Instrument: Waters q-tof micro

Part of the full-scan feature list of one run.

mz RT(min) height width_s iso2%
818.556 4.00 1.5e3 2 -
812.608 4.00 1.4e3 2 -
913.579 4.00 7.8e3 6 -
777.611 4.00 6.7e3 2 23
930.605 4.00 4.7e3 6 -
688.491 4.00 4.0e3 6 -
815.563 4.00 2.3e3 3 -
808.490 4.00 1.7e3 4 -
935.561 4.00 7.5e3 3 -
909.548 4.00 6.5e3 3 -
715.562 4.00 5.1e3 2 -
742.538 4.00 4.6e3 3 -
734.560 4.00 4.2e3 2 -
754.554 4.00 2.4e3 3 -
575.503 4.00 1.8e3 3 -
848.541 4.00 1.7e3 5 -
590.520 4.00 1.6e3 1 -
714.544 4.01 1.0e4 3 -
742.528 4.01 3.8e3 5 -
774.555 4.01 1.7e3 2 -
803.548 4.01 1.3e3 6 -
864.622 4.01 4.5e3 2 -
807.027 4.01 4.2e3 2 -
666.638 4.01 3.6e3 2 -
908.615 4.01 3.2e3 3 -
832.506 4.01 1.8e3 3 -
883.536 4.01 1.8e3 3 -
891.639 4.01 1.4e3 2 -
735.528 4.02 1.5e3 3 -
870.609 4.02 2.7e3 2 -
896.540 4.02 6.5e3 6 36
769.498 4.02 2.2e3 4 -
906.603 4.02 1.8e3 1 -
769.572 4.02 1.8e3 2 -
861.605 4.03 4.2e3 2 -
923.560 4.03 3.2e3 5 -
915.591 4.03 1.5e3 2 -
792.620 4.03 2.4e3 2 -
883.526 4.03 1.4e3 2 -
881.589 4.04 3.2e3 3 -
786.541 4.04 4.1e3 3 -
803.630 4.04 2.5e3 4 -
821.518 4.04 2.2e3 4 -
754.569 4.04 2.0e3 3 -
812.573 4.04 1.5e3 2 -
714.515 4.04 9.2e3 3 -
922.556 4.04 5.9e3 4 -
768.492 4.04 4.7e3 3 -
931.609 4.04 2.7e3 5 -
914.584 4.05 4.2e3 3 -
786.528 4.05 2.8e3 3 -
750.558 4.05 1.8e3 2 -
1194.815 4.05 1.6e3 2 -
879.595 4.05 1.3e3 3 -
726.506 4.05 2.3e3 2 -
760.541 4.05 1.6e3 2 -
861.550 4.05 5.4e3 3 22
890.638 4.05 2.7e3 6 -
772.511 4.05 2.5e3 2 -
878.579 4.05 2.4e3 2 -
788.550 4.05 2.2e3 3 -
676.527 4.05 1.6e3 2 -
762.537 4.05 1.5e3 2 -
800.559 4.05 1.4e3 1 -
728.543 4.06 2.8e3 2 -
630.544 4.06 1.4e3 3 -
599.507 4.06 1.4e3 4 -
779.577 4.06 6.1e3 2 -
668.546 4.06 4.1e3 3 -
781.557 4.06 2.8e3 5 -
339.290 4.06 2.6e3 3 -
603.528 4.06 1.9e3 4 -
857.574 4.06 1.8e3 5 -
589.524 4.06 1.7e3 2 -
915.588 4.06 1.3e3 3 -
723.516 4.06 7.3e3 4 -
791.538 4.06 5.1e3 2 -
791.574 4.06 4.2e3 2 -
846.601 4.06 4.2e3 2 -
842.567 4.06 2.0e3 2 -
728.571 4.06 2.0e3 2 -
773.523 4.06 1.8e3 2 -
814.600 4.06 1.5e3 2 -
686.556 4.07 3.2e3 3 -
793.591 4.07 8.8e3 3 -
556.530 4.07 6.0e3 2 -
768.554 4.07 3.8e3 2 -
750.591 4.07 1.8e3 3 -
824.541 4.07 1.4e3 4 -
728.518 4.07 5.8e3 3 -
794.505 4.07 4.3e3 4 -
676.493 4.07 2.4e3 3 -
873.545 4.07 2.2e3 4 -
161.133 4.07 1.6e3 3 -
802.539 4.07 1.4e3 2 -
709.553 4.07 1.4e3 2 -
816.547 4.08 3.7e3 2 -
846.594 4.08 3.5e3 3 -
712.525 4.08 2.7e3 3 -
826.564 4.08 1.4e3 3 -
